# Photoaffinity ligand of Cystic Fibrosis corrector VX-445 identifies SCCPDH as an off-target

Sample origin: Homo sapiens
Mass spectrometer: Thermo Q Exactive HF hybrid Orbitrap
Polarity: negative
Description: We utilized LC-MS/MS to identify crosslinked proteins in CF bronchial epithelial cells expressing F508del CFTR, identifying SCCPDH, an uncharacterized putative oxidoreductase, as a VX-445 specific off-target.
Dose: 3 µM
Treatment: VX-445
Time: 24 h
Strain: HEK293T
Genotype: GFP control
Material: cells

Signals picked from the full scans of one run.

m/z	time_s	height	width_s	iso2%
832.367	368	4.6e4	8	-
997.326	368	3.9e4	8	-
522.915	368	3.8e4	9	-
963.901	368	3.0e4	3	-
623.394	368	2.4e4	5	-
250.031	368	2.2e4	3	-
895.378	368	1.1e5	9	-
725.409	368	1.1e5	8	-
622.892	368	9.7e4	10	-
1030.818	368	7.8e4	8	-
725.376	368	6.5e4	9	-
453.993	368	5.9e4	7	-
895.346	368	5.5e4	9	-
259.982	368	5.1e4	12	-
521.981	368	4.7e4	9	-
1042.150	368	3.2e4	5	-
828.394	368	2.9e4	5	-
793.932	368	8.0e4	10	-
386.940	368	3.9e4	6	-
895.914	368	3.2e4	8	-
725.911	368	2.8e4	8	-
657.957	368	6.7e4	11	-
589.969	368	6.3e4	10	-
112.989	368	4.6e4	4	-
454.927	368	4.2e4	8	-
114.055	369	1.3e5	8	-
929.372	369	8.6e4	8	-
691.917	369	2.2e4	6	-
726.879	369	2.2e4	6	-
191.994	369	1.9e5	9	-
997.359	369	7.8e4	9	-
929.907	369	5.7e4	9	-
866.361	369	4.3e4	9	-
320.998	369	2.3e4	20	-
1042.509	370	2.9e4	1	-
112.990	370	2.3e4	4	-
112.983	370	9.7e4	4	-
181.071	370	1.3e5	2	-
934.883	370	3.0e4	3	-
798.373	370	4.5e4	10	-
